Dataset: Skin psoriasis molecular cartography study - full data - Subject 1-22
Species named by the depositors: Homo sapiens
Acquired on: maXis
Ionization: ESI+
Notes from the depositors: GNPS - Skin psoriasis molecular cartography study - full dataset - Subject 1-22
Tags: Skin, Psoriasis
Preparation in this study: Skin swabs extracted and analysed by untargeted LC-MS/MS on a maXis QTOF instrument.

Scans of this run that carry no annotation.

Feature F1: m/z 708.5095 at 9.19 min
708.5151   100;
663.4384   82;
495.2657   70;
551.3333   56;
706.8171   46;
664.4586   45;
609.4107   36;
439.2003   35;
327.0758   33;
141.0951   32;
496.3187   30;
383.1356   29;
411.3005   28;
423.7136   27;
470.8099   27;
495.3505   27;
550.4778   27;
663.5540   27;
471.2543   26;
441.2290   25;
704.5305   25;
536.8459   25

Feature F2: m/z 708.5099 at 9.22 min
708.5110   100;
383.1406   75;
663.4483   75;
551.3287   63;
665.4572   40;
706.4850   39;
496.2663   38;
607.3860   34;
439.2087   34;
664.4608   33;
440.2063   32;
117.0951   32;
211.0397   30;
552.3472   30;
206.1844   29;
609.4304   29;
368.6779   28;
294.1776   26;
327.0778   26;
426.3366   26;
130.0856   26;
203.1811   26

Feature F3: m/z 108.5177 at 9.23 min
100.5138   100;
99.5137   56;
98.0123   55;
108.5157   48;
100.5297   20

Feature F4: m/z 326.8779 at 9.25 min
158.9609   100;
158.9874   45;
90.9782   39;
162.9040   34;
158.9398   33;
176.9994   32;
220.8753   28;
262.9190   28;
264.8890   28;
325.1985   28;
261.8918   27;
192.8676   26;
238.8780   26;
309.2209   26;
190.9029   25;
230.8898   24;
194.8688   23;
208.9137   23;
265.8865   23;
116.9681   22;
279.9048   22;
184.0397   21

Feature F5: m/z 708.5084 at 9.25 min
663.4603   100;
708.5095   72;
496.2724   70;
394.8378   64;
284.8116   62;
216.9165   55;
176.1356   54;
706.4722   54;
97.1032   53;
706.1613   51;
249.0370   50;
384.1301   49;
552.3588   48;
706.5685   48;
263.9225   47;
439.1892   47;
442.3027   47;
141.1659   46;
190.9014   46;
293.2848   46;
352.8092   46;
404.9229   43

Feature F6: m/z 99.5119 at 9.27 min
99.5135   100;
98.0088   58;
97.0111   51

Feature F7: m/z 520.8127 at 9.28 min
190.9028   100;
151.0123   84;
178.8874   62;
218.9258   60;
410.7681   60;
348.7840   59;
426.7179   57;
211.0395   52;
381.3227   51;
312.9162   50;
270.9770   48;
292.8320   48;
458.7410   48;
312.3327   45;
418.8820   43;
174.9844   40;
208.9164   37;
233.8837   37;
502.4009   37;
416.2780   31;
185.8970   30;
438.7266   30

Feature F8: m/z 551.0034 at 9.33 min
537.0044   100;
528.0006   99;
184.8915   71;
253.1228   68;
195.1521   58;
193.0141   57;
80.9492   56;
549.3452   56;
158.9825   54;
419.3099   52;
166.9455   51;
259.8851   47;
530.5314   46;
299.3522   45;
520.2698   43;
382.8081   42;
523.9628   42;
498.4615   41;
237.8990   39;
358.8355   38;
216.9254   37;
323.8629   37

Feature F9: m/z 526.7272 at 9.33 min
190.9014   100;
208.9124   75;
413.8081   65;
133.0867   63;
139.1444   59;
252.8951   54;
430.7359   49;
227.1295   48;
340.7782   48;
385.0829   48;
192.9008   47;
485.3711   46;
507.7450   44;
300.7951   44;
242.8488   43;
524.6071   42;
456.0716   41;
513.4814   41;
202.0605   40;
437.2087   40;
509.7313   39;
413.2745   38

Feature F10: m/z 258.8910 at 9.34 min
90.9779   100;
125.0319   72;
230.8870   65;
257.1715   57;
106.9497   51;
173.0677   50;
201.0728   33;
175.9564   32;
212.9067   32;
219.8869   30;
190.9098   21

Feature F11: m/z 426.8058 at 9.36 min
184.8898   100;
310.8341   60;
340.8669   57;
302.8299   48;
191.9085   46;
240.8953   46;
425.2910   44;
190.9052   41;
339.8217   41;
258.8835   40;
411.8176   40;
228.1977   39;
90.9757   38;
346.7832   36;
300.2684   33;
194.1041   32;
362.8200   31;
336.7504   28;
342.7745   25;
378.8401   24;
252.8861   22;
425.0700   16

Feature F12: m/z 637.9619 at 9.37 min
81.0335   100;
214.1590   93;
289.0792   89;
326.8576   82;
432.8352   81;
293.8919   80;
201.9479   77;
491.3290   76;
272.1985   74;
107.0301   70;
352.7951   69;
362.9337   69;
553.1735   69;
120.9820   66;
184.8906   66;
370.8117   66;
101.0949   65;
369.2782   65;
445.3108   64;
302.8299   62;
482.3809   62;
174.1602   61

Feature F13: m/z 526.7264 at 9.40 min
226.9530   100;
185.8882   52;
190.9130   52;
352.8217   46;
446.7170   45;
89.0575   44;
206.8876   44;
224.8823   42;
390.7765   41;
415.7885   40;
379.9202   40;
523.5995   40;
80.9476   39;
220.0493   39;
450.2829   39;
285.8030   38;
469.3452   37;
402.7505   36;
422.6919   36;
435.0919   36;
508.3775   35;
524.4285   35

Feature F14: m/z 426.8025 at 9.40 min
90.9782   100;
184.8908   65;
164.9227   55;
242.8430   54;
425.2903   44;
258.1705   43;
121.1022   42;
208.9256   41;
215.0559   40;
190.9046   39;
310.8352   39;
360.7742   39;
405.8043   39;
240.8798   39;
262.9518   35;
260.2477   31;
276.8969   30;
129.9884   29;
284.8225   29;
362.8805   29;
107.9679   27;
342.7780   27

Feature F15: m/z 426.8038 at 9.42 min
90.9761   100;
184.8908   79;
284.8186   52;
272.2385   52;
262.8965   51;
172.9760   49;
360.7432   49;
380.2915   48;
397.2313   48;
288.8588   48;
386.7971   44;
216.9253   40;
218.8503   40;
361.2229   38;
242.8425   36;
382.7845   36;
161.9691   35;
310.8310   35;
209.9119   35;
425.2944   35;
258.8969   33;
379.8109   31

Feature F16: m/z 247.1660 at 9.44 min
124.0873   100;
156.1004   32;
201.1458   32;
190.0207   30;
189.1092   27;
205.1438   27;
157.9738   26;
199.9803   20;
107.0586   19;
160.9864   18;
200.0197   6

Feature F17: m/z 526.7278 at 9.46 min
190.9064   100;
107.9635   37;
194.1617   35;
234.0266   35;
286.8484   35;
282.0873   34;
411.8284   34;
481.0617   33;
360.7921   32;
90.9773   31;
288.8282   30;
185.8916   29;
454.4633   26;
184.8793   26;
221.1885   26;
320.8749   26;
359.9430   26;
523.5981   26;
194.2198   25;
356.8119   24;
487.7208   24;
252.8726   24

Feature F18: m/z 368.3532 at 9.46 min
184.8879   100;
366.1283   90;
158.9673   76;
160.9359   69;
234.9216   69;
352.2006   68;
252.8833   62;
282.3154   62;
130.1626   60;
326.3421   59;
320.8714   53;
274.9116   47;
321.9299   45;
254.8681   41;
176.9807   38;
355.0754   38;
92.9006   37;
350.7508   8

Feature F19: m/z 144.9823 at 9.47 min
121.9664   100;
144.9811   82;
103.9569   32;
141.9961   23;
131.9534   22;
78.8982   18

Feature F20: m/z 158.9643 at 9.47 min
90.9768   100

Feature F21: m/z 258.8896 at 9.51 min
90.9776   100;
257.1489   48;
132.9857   43;
190.0207   43;
253.9076   38;
209.9120   32;
210.8895   29

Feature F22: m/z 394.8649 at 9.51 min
226.9554   100;
158.9621   99;
236.1513   89;
90.9784   85;
151.0112   56;
323.2584   51;
346.8157   50;
393.3236   44;
172.0204   43;
324.7828   43;
377.3239   39;
217.0337   37;
330.8259   36;
287.9068   33;
132.9995   32;
168.0336   29;
177.7805   29;
324.2599   25;
327.2847   25;
135.9294   24;
227.0874   21;
326.9251   21

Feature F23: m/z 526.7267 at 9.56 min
208.9079   100;
190.9017   55;
283.1781   51;
260.9371   39;
133.0889   34;
410.7683   31;
322.7867   29;
456.8994   28;
478.7451   28;
437.7281   27;
241.9696   27;
321.8658   27;
483.7210   27;
286.1789   26;
295.8881   26;
303.1993   26;
107.9697   26;
191.9025   25;
298.8569   25;
334.8879   24;
414.7789   24;
415.7674   24

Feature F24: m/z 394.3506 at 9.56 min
394.3473   100;
226.9483   80;
322.2583   33;
323.2706   27;
158.9637   26;
331.2490   25;
256.9290   25;
87.9725   23;
367.1906   22;
90.9792   21;
348.8919   21;
331.1694   19;
250.1582   18;
228.8282   17;
346.7822   17;
374.8604   15;
190.9041   14;
346.9748   13;
392.3294   12;
374.2371   11;
240.9039   9

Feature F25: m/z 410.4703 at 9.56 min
410.4756   100;
230.0899   74;
276.9393   62;
106.9907   60;
309.1719   60;
369.8696   60;
216.9545   50;
150.0258   49;
363.3039   47;
107.9697   46;
342.7830   44;
295.8915   42;
242.9199   41;
240.9132   41;
408.2018   41;
175.9562   40;
208.9079   40;
216.9194   40;
226.9495   39;
366.8135   38;
185.0768   34;
186.2252   33

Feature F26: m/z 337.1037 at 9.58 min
337.1083   100;
184.8950   39;
76.0238   32;
171.0701   32;
190.9043   25;
208.9196   22

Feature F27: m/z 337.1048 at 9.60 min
337.1025   100;
135.0039   43;
321.1960   42;
151.0186   39;
176.9307   38;
158.9675   35;
319.2110   33;
80.9475   31;
188.9072   31;
158.9850   28;
161.1102   21;
334.9027   20;
311.1819   11

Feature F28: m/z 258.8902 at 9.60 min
90.9751   100;
134.9993   32;
190.9015   30;
87.9763   28;
132.9904   25;
232.1785   21;
253.9077   20;
257.1491   17;
257.2001   12;
206.8673   3

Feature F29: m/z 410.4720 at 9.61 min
410.4730   100;
326.3002   37;
90.9717   34;
150.0941   33;
391.3330   33;
206.8959   31;
222.1744   30;
282.8327   30;
175.0504   29;
294.8941   29;
184.8906   27;
276.9395   27;
195.1216   26;
240.9117   26;
297.8202   23;
216.9167   22;
278.9180   22;
243.9437   22;
300.8503   22;
371.1671   20;
284.8121   19;
398.2267   17

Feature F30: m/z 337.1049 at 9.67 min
337.1092   100;
184.8850   34;
292.9787   29;
226.9534   25;
216.9196   25;
289.9547   17;
249.1471   7
